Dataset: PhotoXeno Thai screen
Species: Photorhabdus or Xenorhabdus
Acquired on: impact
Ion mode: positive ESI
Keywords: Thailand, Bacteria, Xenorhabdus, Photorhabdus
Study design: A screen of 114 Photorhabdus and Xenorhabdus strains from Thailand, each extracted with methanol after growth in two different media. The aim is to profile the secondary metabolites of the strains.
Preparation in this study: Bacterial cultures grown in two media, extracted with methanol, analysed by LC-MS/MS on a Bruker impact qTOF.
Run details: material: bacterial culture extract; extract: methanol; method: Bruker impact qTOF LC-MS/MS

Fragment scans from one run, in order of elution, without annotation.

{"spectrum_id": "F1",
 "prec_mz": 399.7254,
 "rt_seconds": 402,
 "ms2": [[116.0695,647],[120.0801,3176],[183.1496,1010],[198.1240,1268],[198.1486,2041],[229.1546,10000],[230.1581,1355],[282.1928,1135],[326.1819,639],[395.2394,1292]]}

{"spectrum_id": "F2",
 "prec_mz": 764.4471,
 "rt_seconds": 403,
 "ms2": [[140.1425,865],[147.0759,937],[169.1337,860],[244.1292,10000],[245.1321,1125],[253.2274,1614],[281.2217,2681],[378.2740,738],[440.2498,1975],[477.3441,1088]]}

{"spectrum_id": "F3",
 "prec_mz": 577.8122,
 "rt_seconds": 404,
 "ms2": [[229.1549,4233],[230.1135,10000],[230.1576,1505],[231.1162,1067],[245.1133,1420],[313.1907,3596],[317.1844,1201],[337.2235,931],[344.1811,1329],[561.3061,1030]]}

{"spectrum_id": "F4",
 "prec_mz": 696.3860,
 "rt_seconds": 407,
 "ms2": [[200.1393,2332],[228.1340,1633],[245.1133,10000],[246.1168,1201],[414.2184,723],[580.8373,799],[583.3231,1913],[584.3267,763],[630.3730,942],[694.3903,1001]]}

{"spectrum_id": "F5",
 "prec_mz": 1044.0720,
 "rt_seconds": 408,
 "ms2": [[245.1129,10000],[246.1165,1190],[342.1816,387],[373.1718,881],[455.2650,363],[583.3237,1381],[584.3259,542],[827.4244,2343],[828.4278,934]]}

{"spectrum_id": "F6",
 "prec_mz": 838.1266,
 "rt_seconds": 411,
 "ms2": [[245.1132,10000],[246.1163,1257],[453.2457,382],[455.2650,449],[583.3239,1578],[584.3271,522],[653.3601,1799],[654.3640,696],[827.4251,533],[838.1334,544]]}

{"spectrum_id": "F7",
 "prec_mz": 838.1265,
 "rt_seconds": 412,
 "ms2": [[245.1132,10000],[246.1158,1393],[453.2444,396],[455.2655,515],[583.3238,1566],[584.3261,692],[653.3604,1849],[654.3619,660],[827.4241,764],[838.1295,670]]}

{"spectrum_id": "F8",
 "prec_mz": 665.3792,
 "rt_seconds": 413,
 "ms2": [[155.1182,469],[229.1543,3850],[230.1139,380],[230.1572,526],[244.1292,894],[268.2020,589],[296.1970,484],[312.1928,501],[326.2072,10000],[327.2106,1854]]}

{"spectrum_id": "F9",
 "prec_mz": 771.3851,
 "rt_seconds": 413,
 "ms2": [[140.1426,1545],[211.1802,1824],[217.1335,2668],[229.1551,3494],[230.1142,1112],[239.1750,3511],[245.1132,10000],[246.1170,1108],[483.2949,1361],[489.2339,3062]]}

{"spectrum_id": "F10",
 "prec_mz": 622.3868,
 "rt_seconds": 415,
 "ms2": [[116.0695,1796],[213.1234,2126],[215.1392,2698],[229.1549,10000],[230.1132,1975],[230.1580,1805],[245.1141,2690],[332.1458,2136],[351.2047,2484],[622.3917,2198]]}

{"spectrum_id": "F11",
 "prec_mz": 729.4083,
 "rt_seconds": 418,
 "ms2": [[200.1392,5073],[228.1344,3811],[344.1816,10000],[345.1837,2097],[463.7533,2462],[580.8370,2112],[583.3242,3406],[630.3720,3188],[630.8730,2454],[729.4118,2222]]}

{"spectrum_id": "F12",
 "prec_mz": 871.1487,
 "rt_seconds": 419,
 "ms2": [[227.1025,1318],[344.1816,10000],[345.1847,1508],[453.2456,530],[455.2644,526],[583.3237,2156],[584.3259,793],[653.3603,2805],[654.3639,919],[871.1528,787]]}

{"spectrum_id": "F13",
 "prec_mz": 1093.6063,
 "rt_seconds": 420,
 "ms2": [[227.1025,1011],[247.1278,332],[344.1815,10000],[345.1849,1633],[472.2406,753],[583.3231,1197],[584.3262,431],[926.4893,2079],[927.4917,1083],[928.4931,400]]}

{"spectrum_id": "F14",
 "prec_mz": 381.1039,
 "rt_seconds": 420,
 "ms2": [[231.1843,3146],[232.1935,6592],[244.1455,2225],[265.1701,3629],[266.1762,4625],[291.1870,2034],[293.2017,4917],[323.1753,3585],[378.2170,5796],[379.2362,10000]]}

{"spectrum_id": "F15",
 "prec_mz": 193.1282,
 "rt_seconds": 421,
 "ms2": [[108.0795,2722],[120.0799,6582],[123.0551,3958],[132.0802,3679],[133.0878,5522],[148.1114,10000],[150.0786,5171],[151.0860,8506],[163.0865,8530],[164.1073,4907]]}

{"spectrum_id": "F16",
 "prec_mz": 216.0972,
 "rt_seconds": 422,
 "ms2": [[115.0533,9009],[116.0585,1268],[128.0613,9917],[129.0683,4165],[142.0645,3982],[143.0848,10000],[144.0875,1126],[153.0690,1549],[155.0620,1334],[170.0964,5166]]}

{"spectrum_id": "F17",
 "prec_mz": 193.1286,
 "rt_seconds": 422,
 "ms2": [[106.0641,2483],[108.0791,3010],[120.0795,4155],[123.0548,2551],[133.0877,3350],[148.1112,6553],[150.0791,3120],[151.0858,5649],[163.0867,10000],[164.1068,6240]]}

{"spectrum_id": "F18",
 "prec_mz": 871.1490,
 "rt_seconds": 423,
 "ms2": [[227.1015,1417],[344.1817,10000],[345.1836,1792],[473.2753,1461],[474.2802,876],[583.3240,2062],[584.3271,739],[653.3593,3069],[654.3608,999],[871.1555,656]]}

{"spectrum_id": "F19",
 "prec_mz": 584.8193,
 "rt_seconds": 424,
 "ms2": [[116.0689,1377],[174.0547,969],[197.1651,1049],[225.1595,1013],[229.1537,2500],[230.1136,10000],[244.1279,1229],[331.2025,1357],[474.7429,2666],[475.2454,1173]]}

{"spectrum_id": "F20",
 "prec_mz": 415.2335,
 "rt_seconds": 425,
 "ms2": [[188.1434,1323],[204.1014,775],[230.1131,772],[232.1328,877],[279.1854,1201],[309.1595,2554],[317.1862,1105],[345.1811,1268],[413.2219,623],[415.2375,10000]]}

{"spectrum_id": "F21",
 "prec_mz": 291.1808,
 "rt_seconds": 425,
 "ms2": [[110.0689,9775],[118.0637,7017],[130.0647,6719],[208.1124,6196],[211.1436,10000],[216.0983,7686],[220.1119,8281],[236.1425,6196],[247.1794,7241],[291.1848,8281]]}

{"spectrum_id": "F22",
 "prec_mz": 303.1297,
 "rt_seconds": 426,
 "ms2": [[118.0641,4465],[143.0587,1348],[144.0438,4814],[145.0751,8359],[156.0440,821],[184.0749,1432],[184.1123,1270],[212.1066,10000],[217.0610,2561],[229.1337,4263]]}

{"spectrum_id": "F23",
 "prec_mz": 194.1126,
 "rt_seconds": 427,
 "ms2": [[106.0640,3922],[118.0640,2755],[120.0800,10000],[132.0802,4609],[133.0876,5943],[148.1114,5836],[152.0698,2852],[163.0864,3304],[164.1068,3257],[166.0859,3833]]}

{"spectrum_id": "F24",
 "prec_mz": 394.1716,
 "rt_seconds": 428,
 "ms2": [[130.0642,481],[162.0918,492],[176.1068,771],[204.1259,334],[205.1334,8022],[206.1366,1012],[249.1232,10000],[250.1267,1239]]}

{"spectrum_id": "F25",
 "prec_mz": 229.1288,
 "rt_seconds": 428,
 "ms2": [[115.0532,991],[128.0617,948],[129.0689,2759],[141.0694,1929],[144.1016,1504],[156.0801,3296],[184.0755,3394],[184.1117,4365],[212.1069,10000],[213.1100,1835]]}

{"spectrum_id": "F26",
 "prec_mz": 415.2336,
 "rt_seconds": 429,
 "ms2": [[116.0700,908],[149.0230,558],[188.1432,974],[213.0998,5898],[214.1043,926],[232.1347,445],[279.1861,762],[309.1601,1705],[372.1696,490],[415.2372,10000]]}

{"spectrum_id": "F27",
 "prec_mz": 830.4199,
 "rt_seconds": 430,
 "ms2": [[215.1385,3533],[230.1134,10000],[317.1854,2412],[326.2060,2356],[345.1812,3481],[346.1836,1691],[353.1976,1860],[458.2650,2705],[466.2802,1741],[557.3315,1907]]}

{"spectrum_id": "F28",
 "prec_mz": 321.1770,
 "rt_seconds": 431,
 "ms2": [[120.0785,5361],[128.0704,10000],[130.0658,5557],[134.9785,4119],[162.9713,3530],[174.0913,5752],[179.1170,4248],[279.1529,4380],[318.0685,3594],[321.1797,4836]]}

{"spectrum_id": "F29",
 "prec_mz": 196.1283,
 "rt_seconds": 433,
 "ms2": [[106.0642,3640],[108.0797,3098],[120.0800,10000],[121.0873,5391],[122.0956,5869],[134.0956,4172],[135.1030,3706],[150.1270,8511],[164.1070,5542],[178.1223,5894]]}

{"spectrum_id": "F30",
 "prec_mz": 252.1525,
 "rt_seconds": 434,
 "ms2": [[105.0330,1708],[116.0497,1465],[118.0643,691],[128.0489,1161],[130.0635,1130],[143.0600,10000],[144.0634,1320],[156.0453,842],[204.1228,910],[252.1555,880]]}

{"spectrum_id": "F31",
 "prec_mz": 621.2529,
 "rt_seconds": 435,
 "ms2": [[199.1224,869],[227.1027,1036],[229.1547,10000],[230.1145,1079],[230.1568,1142],[298.1907,1429],[321.1270,1072],[326.2079,2249],[344.1812,1665],[574.3540,1567]]}

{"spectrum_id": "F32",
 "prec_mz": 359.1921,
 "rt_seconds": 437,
 "ms2": [[128.0697,1971],[169.0757,674],[186.1278,792],[212.1084,941],[214.1227,1231],[229.1326,555],[241.0611,927],[258.1123,1453],[275.1395,10000],[276.1423,1837]]}

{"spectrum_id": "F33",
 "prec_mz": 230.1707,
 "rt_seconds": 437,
 "ms2": [[104.0489,954],[115.0532,1866],[128.0613,1223],[129.0687,2576],[146.1170,10000],[147.1191,1135],[156.0799,3279],[184.1110,1090],[212.1071,2957],[228.1021,1642]]}

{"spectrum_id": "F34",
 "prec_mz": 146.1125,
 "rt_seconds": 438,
 "ms2": [[95.0468,1350],[97.0669,1288],[103.0539,10000],[105.0446,2271],[115.0513,1472],[116.0481,1350],[117.0591,2271],[118.0638,4846],[119.0658,1533],[131.0468,1841]]}

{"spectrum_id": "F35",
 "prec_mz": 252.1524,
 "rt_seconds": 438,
 "ms2": [[105.0315,8965],[116.0488,2947],[116.9670,2034],[120.0807,1826],[128.1052,2698],[143.0594,1909],[147.0363,1868],[148.9936,1909],[165.0689,2200],[252.1553,10000]]}

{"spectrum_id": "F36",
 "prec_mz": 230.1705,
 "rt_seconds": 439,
 "ms2": [[115.0536,747],[128.0613,666],[129.0683,718],[144.0439,613],[146.1170,10000],[147.1203,853],[156.0806,1420],[184.1119,907],[212.1069,888],[228.1021,1158]]}

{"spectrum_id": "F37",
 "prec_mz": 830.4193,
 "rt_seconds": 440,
 "ms2": [[230.1133,10000],[231.1160,1130],[317.1872,1547],[329.1821,797],[345.1812,5469],[346.1839,992],[389.1709,974],[458.2640,3750],[502.2530,941],[557.3327,1489]]}

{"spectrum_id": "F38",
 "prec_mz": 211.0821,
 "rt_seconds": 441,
 "ms2": [[98.0588,10000],[115.0530,2607],[138.1275,3669],[140.0478,1974],[142.0655,2067],[154.0729,5215],[167.0600,2588],[169.0763,5513],[183.1495,2421],[193.0752,4656]]}

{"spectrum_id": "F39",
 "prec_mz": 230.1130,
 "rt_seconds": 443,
 "ms2": [[115.0531,1043],[129.0691,2920],[141.0693,1783],[146.1172,1201],[156.0804,2896],[170.0962,973],[184.0754,3186],[184.1121,3455],[212.1069,10000],[213.1102,1786]]}

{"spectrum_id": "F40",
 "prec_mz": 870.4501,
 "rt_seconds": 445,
 "ms2": [[140.1427,1110],[211.1799,1553],[217.1332,1576],[227.1029,2460],[239.1753,4436],[344.1812,10000],[345.1850,1672],[483.2948,1356],[588.3022,3823],[589.3050,1497]]}

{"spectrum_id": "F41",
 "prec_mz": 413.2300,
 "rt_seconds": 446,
 "ms2": [[116.0693,3992],[174.1261,4460],[218.1147,5322],[231.1841,10000],[279.1869,4390],[309.1587,6221],[313.1701,3633],[335.2458,4102],[411.2663,7446],[413.2326,6152]]}

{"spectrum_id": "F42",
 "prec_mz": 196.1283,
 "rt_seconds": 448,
 "ms2": [[105.0687,2942],[106.0639,3538],[108.0796,6294],[120.0798,3137],[122.0954,2372],[135.1031,3052],[140.0699,10000],[150.1271,9941],[164.1070,2773],[178.1223,5190]]}

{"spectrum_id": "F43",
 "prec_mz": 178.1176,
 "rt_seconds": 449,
 "ms2": [[101.0016,623],[103.0528,5073],[106.0638,1631],[108.0792,2181],[120.0799,10000],[121.0866,2028],[122.0948,777],[136.1106,1730],[150.1272,750],[164.1062,717]]}

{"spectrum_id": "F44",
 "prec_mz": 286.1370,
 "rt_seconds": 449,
 "ms2": [[114.0907,8467],[120.0807,2898],[143.0600,10000],[144.0625,1549],[160.0210,1918],[193.0970,1672],[224.1170,3665],[252.1127,8804],[253.1181,4570],[284.1394,1580]]}

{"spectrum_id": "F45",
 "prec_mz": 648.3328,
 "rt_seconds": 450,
 "ms2": [[176.0709,427],[217.1334,2388],[229.1543,10000],[230.1587,812],[239.1745,446],[244.1272,633],[273.1237,3489],[392.1965,1052],[420.1948,499],[473.2774,534]]}

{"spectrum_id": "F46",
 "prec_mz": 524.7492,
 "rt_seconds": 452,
 "ms2": [[120.0802,2238],[180.1020,8232],[181.1053,945],[204.1386,1100],[229.1548,972],[232.1333,1229],[264.1595,10000],[265.1632,1068],[295.0858,678],[326.2070,1130]]}

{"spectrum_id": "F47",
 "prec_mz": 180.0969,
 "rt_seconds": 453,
 "ms2": [[103.0531,4561],[104.0576,393],[106.0639,408],[108.0800,1003],[120.0800,10000],[121.0632,727],[121.0857,1246],[136.1115,746],[164.1077,376]]}

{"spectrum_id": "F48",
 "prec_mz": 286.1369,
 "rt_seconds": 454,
 "ms2": [[114.0902,5405],[118.0644,2311],[142.0313,935],[143.0601,10000],[160.0201,1802],[224.1182,2400],[252.1135,7876],[253.1197,4690],[254.1241,1114],[284.1399,1644]]}

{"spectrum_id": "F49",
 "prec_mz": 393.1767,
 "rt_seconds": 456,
 "ms2": [[128.0699,688],[214.1221,425],[258.1124,542],[264.0598,396],[275.1387,3630],[276.1431,603],[291.0821,442],[292.0901,10000],[293.0933,1665],[320.0847,1903]]}

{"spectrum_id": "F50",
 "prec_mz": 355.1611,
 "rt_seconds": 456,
 "ms2": [[150.0921,2737],[164.1024,2634],[166.0866,4695],[191.1193,10000],[192.1282,3242],[204.1283,3008],[208.1339,4121],[220.0876,3210],[309.1607,4526],[355.1664,5234]]}

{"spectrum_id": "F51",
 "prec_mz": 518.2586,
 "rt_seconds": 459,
 "ms2": [[136.0750,5010],[174.1278,3582],[217.1336,3840],[218.1178,6772],[229.1543,10000],[245.1290,3206],[337.1906,3596],[365.1864,2446],[383.2266,2603],[399.2039,3044]]}

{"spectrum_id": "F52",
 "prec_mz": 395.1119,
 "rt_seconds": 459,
 "ms2": [[116.0701,1606],[212.1066,1017],[251.1397,1013],[275.1399,1593],[292.0898,10000],[293.0910,1410],[294.0905,576],[320.0862,1642],[321.1694,1642],[393.2539,660]]}

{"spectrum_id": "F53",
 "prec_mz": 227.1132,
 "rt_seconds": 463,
 "ms2": [[115.0534,2188],[127.0530,2491],[143.0725,1263],[144.0799,2383],[154.0646,3845],[155.0606,1571],[156.0804,1367],[171.0918,3782],[182.0966,10000],[199.0861,2710]]}

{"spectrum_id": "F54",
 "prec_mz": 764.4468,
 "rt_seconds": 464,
 "ms2": [[140.1427,746],[147.0764,760],[169.1331,1074],[244.1290,10000],[245.1319,1072],[253.2272,1605],[281.2223,2791],[378.2752,614],[440.2499,1710],[477.3431,914]]}

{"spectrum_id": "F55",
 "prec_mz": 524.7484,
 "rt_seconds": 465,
 "ms2": [[146.1182,1155],[204.1378,1089],[212.1029,1425],[229.1545,10000],[230.1577,1091],[264.1593,3210],[266.1168,1019],[452.1816,2277],[516.2393,1169],[516.7413,1078]]}

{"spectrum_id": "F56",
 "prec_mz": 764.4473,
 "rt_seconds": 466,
 "ms2": [[140.1428,768],[147.0755,818],[169.1332,1109],[244.1291,10000],[245.1322,1041],[253.2269,1812],[281.2221,3081],[378.2758,629],[440.2492,1481],[477.3423,855]]}

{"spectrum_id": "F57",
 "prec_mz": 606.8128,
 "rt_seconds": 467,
 "ms2": [[133.0605,1180],[136.0756,1353],[140.1432,1187],[183.1490,1266],[184.1327,1646],[230.1132,10000],[303.2063,1573],[331.2017,1946],[337.2237,2010],[365.2189,1738]]}

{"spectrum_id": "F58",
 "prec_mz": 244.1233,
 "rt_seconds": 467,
 "ms2": [[98.0581,5000],[120.0801,10000],[125.0100,2120],[128.0638,1880],[154.0726,6162],[155.0856,2159],[164.0712,2881],[166.9958,2120],[170.0969,1960],[214.1225,2200]]}

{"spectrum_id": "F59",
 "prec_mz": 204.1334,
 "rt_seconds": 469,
 "ms2": [[107.0470,2817],[108.0653,2266],[130.0630,3757],[136.0197,3206],[146.0861,2487],[155.0858,2927],[159.0921,2430],[162.0374,2761],[179.0641,10000],[180.0663,3701]]}

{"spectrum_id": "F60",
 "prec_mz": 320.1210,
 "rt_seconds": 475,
 "ms2": [[105.0691,2392],[118.0630,3019],[120.0798,6432],[130.0642,2549],[143.0592,3412],[146.0269,2274],[162.9736,3687],[200.0732,2314],[279.1494,10000],[280.1569,2667]]}

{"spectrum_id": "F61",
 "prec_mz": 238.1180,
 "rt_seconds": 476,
 "ms2": [[103.0522,2827],[120.0805,10000],[126.0380,2971],[154.0326,4343],[175.1229,2869],[191.1169,4509],[195.0574,1824],[206.0868,6211],[208.1195,2274],[223.0891,3730]]}

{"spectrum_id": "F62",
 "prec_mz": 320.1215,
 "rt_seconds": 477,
 "ms2": [[120.0800,1396],[129.0699,286],[143.0609,478],[144.0826,286],[150.0899,357],[162.9783,341],[200.0720,346],[236.1064,539],[279.1472,1638],[320.1252,10000]]}

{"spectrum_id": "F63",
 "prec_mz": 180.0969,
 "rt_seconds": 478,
 "ms2": [[101.0015,1213],[103.0529,4695],[105.0417,720],[106.0642,1373],[108.0792,1628],[117.0696,668],[120.0799,10000],[121.0860,2050],[136.1113,3459],[164.1063,1577]]}

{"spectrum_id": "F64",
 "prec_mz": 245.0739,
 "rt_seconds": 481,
 "ms2": [[98.0587,4661],[103.0517,2925],[105.0328,3940],[120.0793,10000],[123.0045,2457],[132.9954,2668],[143.0846,3645],[154.0731,8896],[170.0963,3135],[203.0736,2288]]}

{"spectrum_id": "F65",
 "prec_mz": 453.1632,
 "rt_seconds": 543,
 "ms2": [[120.0792,1103],[122.0830,1406],[193.0712,1787],[273.0489,1103],[277.1076,1255],[367.1357,1711],[377.1550,1293],[398.1624,1179],[421.1986,1141],[453.1639,10000]]}

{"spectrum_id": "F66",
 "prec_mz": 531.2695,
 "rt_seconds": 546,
 "ms2": [[111.0427,367],[119.0846,10000],[120.0886,1163],[122.0818,557],[129.0524,338],[133.0632,1621],[211.0898,1149],[263.1288,557],[339.1380,620],[437.1914,465]]}

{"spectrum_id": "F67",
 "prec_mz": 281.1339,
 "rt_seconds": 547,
 "ms2": [[135.0804,1610],[191.0862,6050],[192.0928,10000],[193.0968,2018],[202.0778,2467],[203.0855,2632],[204.0930,2683],[205.0999,1437],[220.0883,9185],[221.0937,1680]]}

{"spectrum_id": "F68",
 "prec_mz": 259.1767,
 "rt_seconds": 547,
 "ms2": [[101.9488,6533],[107.0847,5200],[134.9557,4268],[189.1355,5000],[191.0817,3933],[204.1254,5400],[216.1280,3467],[217.1316,4734],[231.1495,4133],[259.1774,10000]]}

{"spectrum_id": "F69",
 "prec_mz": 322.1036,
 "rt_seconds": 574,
 "ms2": [[105.0328,4385],[134.9762,617],[144.0424,458],[188.0343,1438],[244.0610,758],[266.0809,10000],[267.0851,1692],[294.0749,3743],[295.0769,635],[322.1073,7852]]}

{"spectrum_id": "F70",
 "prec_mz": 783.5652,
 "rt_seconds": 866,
 "ms2": [[301.1408,381],[393.2967,10000],[394.3005,2219],[413.2653,5264],[414.2688,1278]]}

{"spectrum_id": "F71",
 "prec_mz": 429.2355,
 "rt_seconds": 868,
 "ms2": [[122.0965,555],[158.9642,10000],[175.0127,650],[175.0354,1033],[226.9508,5068],[296.9001,612],[311.2935,574],[393.2994,975],[427.2480,1109],[427.3279,574]]}

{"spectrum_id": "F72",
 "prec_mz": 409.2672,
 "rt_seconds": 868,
 "ms2": [[135.0043,435],[171.0062,1431],[175.0321,1594],[189.0152,3188],[301.1408,10000],[301.2349,362],[302.1460,1105],[406.3445,607],[407.2511,353]]}
